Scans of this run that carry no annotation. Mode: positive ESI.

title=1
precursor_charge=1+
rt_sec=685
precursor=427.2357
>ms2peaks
moz=269.245 y=100
moz=341.037 y=64
moz=287.243 y=42
moz=315.227 y=28
moz=409.261 y=21
moz=129.030 y=18
moz=367.263 y=14
moz=369.067 y=13
moz=110.991 y=9
moz=351.222 y=7
moz=395.320 y=7
moz=185.139 y=7
moz=193.170 y=6
moz=343.232 y=6
END

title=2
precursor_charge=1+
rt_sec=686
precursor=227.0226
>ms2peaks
moz=100.112 y=100
moz=128.953 y=96
moz=186.912 y=77
moz=191.179 y=68
moz=95.085 y=65
moz=199.112 y=64
moz=123.117 y=49
moz=167.154 y=42
moz=209.160 y=41
moz=97.101 y=39
moz=96.953 y=36
moz=173.858 y=31
END

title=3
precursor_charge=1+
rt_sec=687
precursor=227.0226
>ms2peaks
moz=209.156 y=100
moz=191.170 y=36
moz=181.229 y=32
moz=169.065 y=13
moz=111.066 y=11
moz=211.076 y=10
moz=208.235 y=10
moz=95.077 y=9
moz=123.105 y=9
moz=185.213 y=6
moz=171.149 y=5
moz=125.090 y=5
moz=127.071 y=4
moz=167.141 y=4
END

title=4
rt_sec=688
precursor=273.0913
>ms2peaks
moz=273.091 y=100
moz=149.060 y=2
moz=255.174 y=1
moz=217.123 y=1
moz=109.101 y=1
moz=201.128 y=1
moz=150.062 y=1
moz=128.954 y=1
END

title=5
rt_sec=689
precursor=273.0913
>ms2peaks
moz=255.231 y=100
moz=217.074 y=33
moz=215.193 y=20
moz=256.180 y=19
moz=201.188 y=16
moz=149.043 y=16
moz=135.131 y=15
moz=199.184 y=14
moz=185.076 y=13
moz=213.174 y=12
moz=227.116 y=10
moz=229.098 y=9
moz=153.161 y=8
moz=203.166 y=8
END

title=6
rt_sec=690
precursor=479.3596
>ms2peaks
moz=392.331 y=100
moz=461.273 y=16
moz=367.256 y=13
moz=419.194 y=8
moz=462.310 y=6
moz=434.266 y=5
moz=435.388 y=4
END

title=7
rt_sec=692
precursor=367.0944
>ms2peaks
moz=128.953 y=100
moz=149.059 y=98
moz=273.289 y=38
moz=362.291 y=38
moz=104.914 y=37
moz=206.905 y=36
moz=163.007 y=35
moz=165.103 y=34
moz=359.068 y=31
moz=298.301 y=30
moz=343.887 y=29
END

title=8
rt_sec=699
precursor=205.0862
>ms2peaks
moz=164.034 y=100
moz=163.203 y=75
moz=187.213 y=70
moz=146.990 y=69
moz=177.203 y=48
moz=123.093 y=46
moz=135.114 y=37
moz=188.181 y=31
moz=95.058 y=17
moz=182.105 y=15
moz=121.085 y=15
moz=83.082 y=12
moz=133.079 y=10
END

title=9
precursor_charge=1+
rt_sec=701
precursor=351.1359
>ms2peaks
moz=333.287 y=100
moz=185.137 y=24
moz=138.103 y=21
moz=293.323 y=19
moz=346.704 y=18
moz=307.290 y=17
moz=319.213 y=16
moz=305.248 y=15
moz=99.121 y=14
moz=249.869 y=13
moz=315.269 y=11
moz=211.174 y=10
moz=248.997 y=10
moz=268.988 y=9
END

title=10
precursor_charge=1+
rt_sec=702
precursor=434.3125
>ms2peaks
moz=102.128 y=100
moz=98.984 y=21
moz=128.953 y=11
moz=224.834 y=5
moz=210.951 y=5
moz=340.946 y=5
moz=376.262 y=5
moz=339.360 y=4
moz=272.982 y=4
moz=152.865 y=4
moz=227.903 y=4
moz=311.683 y=4
moz=286.887 y=4
moz=348.039 y=4
END

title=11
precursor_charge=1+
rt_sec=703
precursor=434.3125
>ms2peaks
moz=417.416 y=100
moz=102.112 y=99
moz=322.898 y=62
moz=416.486 y=30
moz=349.223 y=28
moz=350.232 y=26
moz=390.265 y=23
moz=353.247 y=22
moz=376.707 y=19
moz=321.195 y=16
moz=208.810 y=15
moz=324.982 y=15
moz=324.014 y=15
moz=101.085 y=14
END

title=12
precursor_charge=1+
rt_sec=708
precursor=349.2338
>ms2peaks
moz=331.304 y=100
moz=332.177 y=14
moz=173.125 y=13
moz=305.235 y=11
moz=149.125 y=10
moz=271.196 y=9
moz=313.313 y=7
moz=191.186 y=6
moz=248.231 y=6
moz=231.137 y=6
moz=233.175 y=6
moz=253.215 y=6
moz=251.270 y=5
moz=291.279 y=5
END

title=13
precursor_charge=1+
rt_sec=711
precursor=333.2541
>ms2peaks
moz=315.322 y=100
moz=273.205 y=21
moz=291.224 y=17
moz=275.115 y=16
moz=202.239 y=15
moz=149.026 y=15
moz=193.142 y=12
moz=150.111 y=12
moz=289.168 y=12
moz=316.129 y=12
moz=259.126 y=12
moz=207.179 y=11
moz=191.172 y=11
moz=237.288 y=10
END

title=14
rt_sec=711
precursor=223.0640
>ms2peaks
moz=223.064 y=100
moz=164.958 y=79
moz=207.033 y=41
moz=153.091 y=27
moz=167.107 y=26
moz=209.012 y=14
moz=139.075 y=10
moz=152.083 y=7
moz=181.122 y=7
moz=145.065 y=5
moz=166.100 y=5
moz=137.060 y=5
moz=166.058 y=5
moz=105.033 y=4
END

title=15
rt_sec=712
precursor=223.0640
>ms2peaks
moz=206.982 y=100
moz=205.171 y=40
moz=177.053 y=28
moz=167.151 y=25
moz=165.105 y=22
moz=209.054 y=16
moz=149.175 y=13
moz=109.057 y=9
moz=182.029 y=8
moz=195.074 y=8
moz=138.992 y=8
moz=163.095 y=7
moz=153.000 y=6
moz=145.030 y=5
END

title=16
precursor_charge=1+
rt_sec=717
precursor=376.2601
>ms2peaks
moz=358.300 y=100
moz=359.310 y=91
moz=293.302 y=39
moz=302.225 y=33
moz=306.312 y=28
moz=303.219 y=22
moz=294.243 y=18
moz=272.240 y=17
moz=291.204 y=14
moz=331.274 y=14
moz=339.830 y=13
moz=334.154 y=13
moz=347.076 y=12
moz=318.658 y=12
END

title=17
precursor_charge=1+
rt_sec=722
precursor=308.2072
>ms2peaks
moz=207.113 y=100
moz=224.139 y=55
moz=266.990 y=17
moz=128.953 y=16
moz=268.895 y=15
moz=135.832 y=11
moz=170.812 y=10
moz=238.957 y=10
moz=195.051 y=9
moz=259.085 y=9
END

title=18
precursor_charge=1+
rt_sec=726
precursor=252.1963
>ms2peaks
moz=235.235 y=100
moz=234.250 y=29
moz=196.134 y=12
moz=210.209 y=6
moz=211.157 y=5
moz=217.223 y=5
moz=235.868 y=4
moz=137.942 y=4
moz=176.089 y=3
moz=193.141 y=3
moz=207.103 y=3
END

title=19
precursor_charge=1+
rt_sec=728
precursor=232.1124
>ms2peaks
moz=215.144 y=100
moz=189.197 y=52
moz=136.141 y=32
moz=204.183 y=28
moz=200.123 y=24
moz=158.208 y=22
moz=134.897 y=20
moz=173.977 y=17
moz=188.095 y=13
moz=214.198 y=10
moz=121.017 y=9
moz=176.157 y=9
moz=197.038 y=8
moz=172.998 y=8
END

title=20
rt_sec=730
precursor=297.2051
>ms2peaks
moz=279.203 y=100
moz=251.153 y=20
moz=261.323 y=17
moz=237.253 y=16
moz=233.221 y=12
moz=255.269 y=7
moz=127.070 y=7
moz=195.210 y=6
moz=265.291 y=6
moz=113.010 y=6
moz=193.187 y=5
moz=247.310 y=5
moz=205.193 y=5
moz=140.138 y=4
END

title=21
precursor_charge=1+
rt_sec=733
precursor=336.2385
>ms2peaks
moz=291.128 y=100
moz=318.250 y=57
moz=301.131 y=8
moz=300.141 y=8
moz=275.292 y=5
moz=234.206 y=5
moz=235.248 y=5
moz=262.269 y=5
moz=232.090 y=4
moz=276.195 y=4
moz=273.175 y=3
moz=319.094 y=3
END

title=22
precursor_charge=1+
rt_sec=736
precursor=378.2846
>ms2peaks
moz=361.275 y=100
moz=360.380 y=56
moz=289.270 y=21
moz=145.110 y=19
moz=318.106 y=17
moz=320.831 y=13
moz=333.137 y=10
moz=302.829 y=8
moz=109.107 y=8
moz=148.897 y=7
moz=217.037 y=6
moz=356.856 y=6
moz=266.129 y=5
moz=231.007 y=5
END

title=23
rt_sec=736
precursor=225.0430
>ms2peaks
moz=166.957 y=100
moz=105.033 y=27
moz=184.889 y=9
moz=184.968 y=5
moz=147.081 y=4
moz=109.101 y=4
moz=207.174 y=4
moz=123.117 y=4
moz=147.043 y=3
moz=108.904 y=3
moz=209.029 y=3
END

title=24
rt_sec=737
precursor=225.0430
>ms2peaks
moz=207.185 y=100
moz=179.182 y=27
moz=105.051 y=20
moz=209.149 y=10
moz=189.228 y=10
moz=123.135 y=10
moz=165.125 y=9
moz=207.952 y=8
moz=167.115 y=7
moz=211.048 y=6
moz=151.144 y=6
moz=97.119 y=5
moz=149.141 y=5
moz=113.087 y=5
END

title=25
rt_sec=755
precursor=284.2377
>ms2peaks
moz=266.276 y=100
moz=267.190 y=59
moz=225.255 y=26
moz=240.061 y=20
moz=243.212 y=19
moz=133.082 y=12
moz=226.267 y=12
moz=140.149 y=12
moz=178.138 y=10
moz=215.015 y=9
moz=252.188 y=9
moz=224.277 y=8
moz=184.941 y=7
moz=182.182 y=7
END

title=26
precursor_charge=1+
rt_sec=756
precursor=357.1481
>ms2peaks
moz=339.354 y=100
moz=341.044 y=45
moz=237.018 y=33
moz=255.319 y=28
moz=297.197 y=25
moz=313.059 y=21
moz=301.343 y=20
moz=314.948 y=19
moz=181.013 y=18
moz=138.960 y=16
moz=307.218 y=15
moz=298.267 y=15
moz=231.178 y=14
moz=341.995 y=14
END

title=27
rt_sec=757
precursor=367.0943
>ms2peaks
moz=349.291 y=100
moz=309.030 y=55
moz=321.304 y=26
moz=340.169 y=16
moz=331.283 y=9
moz=245.088 y=6
moz=307.277 y=4
moz=303.374 y=4
END

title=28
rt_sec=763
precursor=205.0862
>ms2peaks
moz=146.910 y=100
moz=149.041 y=95
moz=177.193 y=90
moz=135.017 y=61
moz=187.136 y=60
moz=143.011 y=46
moz=121.095 y=40
moz=188.099 y=35
moz=163.016 y=34
moz=119.114 y=31
moz=163.931 y=28
moz=161.119 y=27
moz=108.944 y=26
moz=83.088 y=6
END

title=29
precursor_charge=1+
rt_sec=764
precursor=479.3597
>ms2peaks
moz=392.285 y=100
moz=461.328 y=20
moz=273.264 y=11
moz=421.364 y=9
moz=462.454 y=8
moz=419.326 y=7
moz=470.267 y=5
moz=435.160 y=5
moz=422.209 y=4
moz=391.300 y=4
moz=397.191 y=4
moz=274.123 y=3
END

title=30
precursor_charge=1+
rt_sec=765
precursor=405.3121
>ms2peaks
moz=170.075 y=100
moz=387.292 y=41
moz=169.045 y=29
moz=349.187 y=21
moz=388.234 y=20
moz=330.326 y=12
moz=265.251 y=10
moz=394.334 y=8
moz=348.309 y=8
moz=171.119 y=8
moz=396.908 y=7
moz=360.287 y=7
moz=359.354 y=6
moz=331.231 y=4
END

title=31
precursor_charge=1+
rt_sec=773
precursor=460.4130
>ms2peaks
moz=348.295 y=100
moz=321.360 y=30
moz=140.083 y=12
moz=349.340 y=10
moz=404.275 y=10
moz=442.302 y=8
moz=443.318 y=7
moz=401.053 y=6
moz=322.397 y=4
moz=374.983 y=4
END

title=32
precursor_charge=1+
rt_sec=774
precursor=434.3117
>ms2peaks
moz=417.318 y=100
moz=376.285 y=62
moz=416.047 y=50
moz=323.024 y=28
moz=171.140 y=26
moz=373.715 y=23
moz=378.852 y=20
moz=375.142 y=18
moz=333.248 y=15
moz=325.022 y=14
moz=127.138 y=14
moz=399.430 y=13
moz=427.330 y=11
moz=320.956 y=11
END

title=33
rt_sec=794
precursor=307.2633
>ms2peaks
moz=289.329 y=100
moz=229.174 y=19
moz=261.292 y=19
moz=271.310 y=16
moz=207.095 y=16
moz=247.226 y=16
moz=265.326 y=15
moz=205.246 y=14
moz=279.292 y=14
moz=123.028 y=12
moz=275.212 y=11
moz=163.168 y=10
moz=225.170 y=10
moz=251.278 y=10
END

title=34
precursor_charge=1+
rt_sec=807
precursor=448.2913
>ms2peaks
moz=390.274 y=100
moz=432.130 y=18
moz=440.116 y=16
moz=430.318 y=15
moz=431.294 y=9
moz=438.812 y=7
moz=141.101 y=6
moz=308.288 y=6
moz=142.148 y=5
moz=407.188 y=4
moz=347.150 y=4
moz=427.246 y=4
moz=290.227 y=4
moz=406.454 y=4
END

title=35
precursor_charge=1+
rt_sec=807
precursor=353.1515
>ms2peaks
moz=353.150 y=100
moz=270.243 y=46
moz=130.086 y=24
moz=271.246 y=23
moz=128.953 y=20
moz=231.101 y=11
moz=209.080 y=9
moz=140.142 y=8
moz=130.878 y=5
moz=159.810 y=5
moz=261.926 y=5
moz=149.058 y=5
moz=119.837 y=4
END

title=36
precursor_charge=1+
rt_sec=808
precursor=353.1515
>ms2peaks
moz=335.266 y=100
moz=336.303 y=23
moz=230.915 y=22
moz=293.259 y=21
moz=209.138 y=20
moz=295.316 y=15
moz=321.294 y=11
moz=296.133 y=10
moz=197.233 y=10
moz=140.137 y=10
moz=279.216 y=10
moz=129.978 y=9
moz=271.193 y=9
moz=267.937 y=7
END

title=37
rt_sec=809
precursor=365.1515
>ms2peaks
moz=365.151 y=100
moz=127.168 y=3
moz=329.247 y=3
moz=224.085 y=2
moz=156.103 y=2
moz=272.738 y=2
moz=269.854 y=2
moz=105.963 y=2
END

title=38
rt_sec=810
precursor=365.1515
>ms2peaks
moz=347.305 y=100
moz=307.285 y=50
moz=320.214 y=21
moz=323.117 y=17
moz=309.237 y=16
moz=329.384 y=15
moz=203.123 y=14
moz=337.312 y=14
moz=348.264 y=13
moz=255.158 y=8
moz=262.217 y=8
moz=148.988 y=8
moz=296.246 y=8
moz=293.287 y=8
END

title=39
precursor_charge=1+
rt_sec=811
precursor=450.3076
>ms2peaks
moz=392.331 y=100
moz=433.464 y=39
moz=432.429 y=25
moz=407.228 y=20
moz=405.387 y=15
moz=393.225 y=14
moz=434.203 y=14
moz=418.385 y=12
moz=266.218 y=12
moz=364.793 y=12
moz=349.006 y=12
moz=265.221 y=9
moz=231.187 y=9
moz=365.403 y=9
END

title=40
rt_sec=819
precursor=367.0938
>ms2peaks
moz=309.012 y=100
moz=349.287 y=65
moz=340.186 y=36
moz=245.262 y=18
moz=307.087 y=12
moz=339.201 y=8
moz=350.355 y=6
moz=149.069 y=5
moz=189.118 y=5
moz=331.334 y=5
moz=282.014 y=4
moz=140.080 y=4
moz=123.054 y=4
moz=181.183 y=4
END

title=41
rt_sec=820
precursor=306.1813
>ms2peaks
moz=223.158 y=100
moz=288.268 y=87
moz=289.201 y=35
moz=222.186 y=32
moz=270.191 y=24
moz=183.077 y=23
moz=261.111 y=22
moz=263.211 y=21
moz=264.023 y=20
moz=137.178 y=19
moz=165.998 y=19
moz=115.079 y=19
moz=278.272 y=18
moz=210.193 y=13
END

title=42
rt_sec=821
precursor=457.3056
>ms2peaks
moz=399.301 y=100
moz=439.383 y=33
moz=397.246 y=20
moz=257.237 y=9
moz=440.307 y=8
moz=421.983 y=8
moz=246.070 y=7
moz=449.009 y=7
moz=270.339 y=7
moz=315.247 y=6
moz=416.069 y=6
moz=323.260 y=5
moz=209.082 y=5
moz=271.336 y=5
END

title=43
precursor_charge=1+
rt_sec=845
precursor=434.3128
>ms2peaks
moz=417.307 y=100
moz=425.753 y=40
moz=322.934 y=39
moz=171.048 y=36
moz=416.415 y=32
moz=389.277 y=30
moz=324.939 y=29
moz=376.175 y=26
moz=371.166 y=24
moz=320.946 y=21
moz=295.347 y=19
moz=277.198 y=19
moz=323.983 y=18
moz=373.372 y=16
END

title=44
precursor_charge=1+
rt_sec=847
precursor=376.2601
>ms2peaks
moz=376.259 y=100
moz=128.954 y=2
moz=293.185 y=1
moz=302.185 y=1
moz=358.244 y=1
moz=358.153 y=1
END

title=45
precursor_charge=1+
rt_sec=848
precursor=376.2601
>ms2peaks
moz=358.307 y=100
moz=331.289 y=47
moz=359.282 y=45
moz=293.233 y=35
moz=332.868 y=30
moz=285.345 y=28
moz=294.347 y=26
moz=316.249 y=21
moz=113.143 y=21
moz=316.929 y=21
moz=334.259 y=19
moz=302.270 y=17
moz=271.295 y=17
moz=183.186 y=14
END

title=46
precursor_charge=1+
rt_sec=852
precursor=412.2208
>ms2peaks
moz=355.151 y=100
moz=356.158 y=77
moz=412.221 y=71
moz=313.152 y=21
moz=257.090 y=4
END

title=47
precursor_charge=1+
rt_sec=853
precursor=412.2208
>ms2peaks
moz=356.166 y=100
moz=355.202 y=36
moz=369.199 y=13
moz=395.266 y=8
moz=313.149 y=8
moz=357.115 y=8
moz=394.117 y=7
END

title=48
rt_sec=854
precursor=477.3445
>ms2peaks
moz=390.293 y=100
moz=459.406 y=15
moz=460.467 y=11
moz=432.330 y=6
moz=377.844 y=5
moz=417.338 y=5
moz=419.397 y=4
moz=421.351 y=4
END

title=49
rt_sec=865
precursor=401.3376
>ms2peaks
moz=301.224 y=100
moz=300.169 y=53
moz=383.382 y=32
moz=299.142 y=22
moz=283.325 y=19
moz=200.042 y=10
moz=340.811 y=9
moz=384.397 y=9
moz=359.192 y=9
moz=201.069 y=8
moz=357.263 y=7
moz=345.232 y=6
moz=365.360 y=6
moz=199.054 y=6
END

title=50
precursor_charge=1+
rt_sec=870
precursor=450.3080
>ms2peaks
moz=392.235 y=100
moz=432.362 y=19
moz=433.325 y=13
moz=365.258 y=10
moz=377.309 y=5
moz=406.211 y=5
moz=387.833 y=4
moz=303.172 y=4
moz=314.207 y=4
moz=291.234 y=4
moz=405.312 y=4
moz=369.949 y=4
moz=394.214 y=3
moz=349.152 y=3
END

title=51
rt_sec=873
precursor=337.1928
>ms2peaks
moz=319.321 y=100
moz=301.305 y=28
moz=191.183 y=14
moz=281.220 y=13
moz=235.169 y=7
moz=263.269 y=6
moz=109.120 y=6
moz=273.290 y=5
moz=249.297 y=5
moz=209.248 y=5
moz=291.340 y=5
moz=243.243 y=5
moz=125.087 y=4
moz=227.208 y=4
END

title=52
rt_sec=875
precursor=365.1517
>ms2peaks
moz=347.368 y=100
moz=305.330 y=81
moz=307.270 y=36
moz=348.244 y=20
moz=245.131 y=19
moz=263.261 y=17
moz=309.288 y=17
moz=346.728 y=16
moz=149.181 y=14
moz=301.258 y=14
moz=247.038 y=13
moz=189.109 y=11
moz=321.019 y=10
moz=211.149 y=9
END

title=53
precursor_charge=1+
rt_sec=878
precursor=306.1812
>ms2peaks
moz=223.052 y=100
moz=222.025 y=57
moz=184.042 y=44
moz=288.259 y=32
moz=183.134 y=21
moz=250.289 y=15
moz=289.166 y=12
moz=223.987 y=10
moz=155.073 y=8
moz=135.967 y=7
moz=246.195 y=7
moz=270.121 y=7
moz=262.118 y=7
moz=265.229 y=6
END

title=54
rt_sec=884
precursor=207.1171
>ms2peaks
moz=128.979 y=100
moz=189.174 y=29
moz=91.009 y=29
moz=123.106 y=18
moz=151.136 y=7
moz=179.121 y=5
moz=165.903 y=4
moz=201.229 y=4
moz=120.084 y=4
END

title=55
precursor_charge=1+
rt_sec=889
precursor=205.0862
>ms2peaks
moz=149.109 y=100
moz=187.211 y=94
moz=135.154 y=45
moz=147.020 y=39
moz=145.034 y=24
moz=163.210 y=19
moz=177.154 y=16
moz=188.044 y=15
moz=121.891 y=11
moz=175.102 y=10
moz=182.184 y=5
moz=121.013 y=4
END

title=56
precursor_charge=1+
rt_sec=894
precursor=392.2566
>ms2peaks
moz=308.187 y=100
moz=307.184 y=54
moz=306.181 y=19
moz=374.244 y=7
END

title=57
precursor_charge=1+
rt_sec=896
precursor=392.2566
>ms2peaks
moz=374.311 y=100
moz=308.227 y=40
moz=307.216 y=15
moz=290.201 y=7
moz=306.214 y=5
moz=309.178 y=4
END

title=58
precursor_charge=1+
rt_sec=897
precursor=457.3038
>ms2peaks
moz=399.235 y=100
moz=372.218 y=20
moz=439.213 y=16
moz=440.217 y=9
moz=449.319 y=9
moz=416.283 y=8
moz=421.212 y=7
moz=412.324 y=7
moz=422.249 y=7
moz=395.004 y=6
moz=325.302 y=6
moz=307.160 y=5
moz=413.109 y=5
moz=373.106 y=5
END

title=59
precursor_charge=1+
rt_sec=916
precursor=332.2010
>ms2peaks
moz=314.265 y=100
moz=315.122 y=38
moz=219.123 y=35
moz=290.212 y=28
moz=288.245 y=21
moz=255.137 y=18
moz=297.176 y=17
moz=247.231 y=13
moz=273.182 y=13
moz=275.160 y=12
moz=230.149 y=12
moz=256.058 y=11
moz=183.156 y=11
moz=272.288 y=11
END

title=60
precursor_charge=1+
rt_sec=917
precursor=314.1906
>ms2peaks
moz=297.196 y=100
moz=296.289 y=31
moz=219.085 y=25
END

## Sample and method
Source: Homo sapiens
MS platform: LTQ Orbitrap Velos
Study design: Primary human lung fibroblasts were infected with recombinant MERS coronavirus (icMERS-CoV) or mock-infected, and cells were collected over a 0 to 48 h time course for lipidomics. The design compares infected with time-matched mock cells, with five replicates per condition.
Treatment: mock infection (no virus)
Material: primary lung fibroblasts
Time: 12 h
Method: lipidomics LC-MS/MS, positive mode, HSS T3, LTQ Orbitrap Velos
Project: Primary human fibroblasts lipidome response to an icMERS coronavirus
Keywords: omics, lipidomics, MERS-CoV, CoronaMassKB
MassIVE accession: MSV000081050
